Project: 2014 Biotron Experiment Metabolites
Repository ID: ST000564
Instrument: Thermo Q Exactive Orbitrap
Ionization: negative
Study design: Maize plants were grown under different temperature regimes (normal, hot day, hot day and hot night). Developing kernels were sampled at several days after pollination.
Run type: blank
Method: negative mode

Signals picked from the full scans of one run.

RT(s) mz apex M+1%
1017 882.5899 2.6e4 53
1017 892.5325 2.2e4 65
1017 138.0195 2.1e4 -
1017 653.0056 1.9e4 -
1017 833.6083 1.5e5 -
1017 858.6229 1.2e5 -
1017 655.0022 2.6e4 -
1018 197.9628 3.7e4 -
1018 111.0087 2.8e4 -
1018 112.9728 7.7e4 -
1018 294.9819 4.9e4 -
1018 141.0668 4.9e4 -
1018 99.0083 2.9e4 -
1018 90.9808 2.4e4 -
1018 113.0105 2.0e4 -
1018 91.0215 1.6e4 -
1018 179.0712 1.6e4 -
1018 394.8906 1.6e4 -
1018 100.9607 1.4e5 -
1018 172.9409 3.4e4 -
1018 158.0150 1.8e4 -
1019 224.0927 1.6e4 -
1019 308.9155 3.0e4 -
1019 112.0233 1.9e4 -
1019 844.6074 9.7e4 -
1019 790.5973 5.7e4 -
1019 240.9287 4.9e4 -
1019 112.9533 4.7e4 -
1019 820.5628 4.0e4 -
1019 461.2760 2.7e4 -
1019 253.1266 1.5e4 -
1019 763.4529 1.5e4 -
1020 144.9917 9.8e4 -
1020 98.9064 2.7e4 -
1020 673.0960 1.7e4 -
1020 104.9537 1.8e5 -
1020 244.9854 7.8e4 -
1020 688.4921 2.3e4 -
1020 846.6155 2.2e4 -
1021 98.0244 2.0e5 -
1021 203.0573 2.0e5 -
1021 226.0730 1.9e5 -
1021 177.0780 1.6e5 -
1021 233.0575 1.5e5 -
1021 218.0676 1.2e5 -
1022 211.0620 1.9e5 -
1022 137.0230 1.9e5 -
1022 195.0309 1.7e5 -
1022 185.0827 1.5e5 -
1022 178.0619 1.4e5 -
1022 127.0148 1.4e5 -
1022 206.0343 1.2e5 -
1022 222.0782 1.8e5 -
1022 190.0155 1.7e5 -
1022 151.0384 1.2e5 -
1022 112.0050 1.2e5 -
1022 166.0282 2.0e5 -
1022 207.0549 1.7e5 -
1022 202.9285 1.6e5 -
1022 110.9416 1.6e5 -
1022 228.9317 1.4e5 -
1023 176.9632 1.8e5 -
1023 207.9309 1.2e5 -
1023 150.9435 1.1e5 -
1023 223.9526 9.2e4 -
1023 226.9522 1.1e5 -
1023 187.9554 1.0e5 -
1023 187.9285 1.8e5 -
1023 178.0284 1.7e5 -
1023 159.9605 1.7e5 -
1023 182.0551 1.0e5 -
1023 191.9499 9.6e4 -
1023 147.9476 8.9e4 -
1024 141.9595 1.4e5 -
1024 185.9491 1.0e5 -
1024 133.0043 1.0e5 -
1024 125.9368 8.7e4 -
1024 138.9600 8.2e4 -
1024 178.0408 1.0e5 -
1024 179.0570 5.5e4 -
1025 124.9243 5.9e4 -
1025 184.9420 1.7e5 -
1025 126.9223 8.0e4 -
1025 182.0232 6.0e4 -
1025 82.9714 1.4e5 -
1025 203.9363 8.2e4 -
1025 157.9309 6.9e4 -
1026 93.0453 1.7e5 -
1026 141.9235 1.6e5 -
1026 117.9502 1.2e5 -
1026 134.9528 1.1e5 -
1026 163.9553 9.2e4 -
1026 162.9821 8.1e4 -
1026 153.9473 7.3e4 -
1026 110.9339 7.1e4 -
1026 97.0278 5.9e4 -
1026 105.0159 5.0e4 -
1026 112.0150 1.2e5 -
1026 114.0308 7.1e4 -
1026 124.9529 6.0e4 -
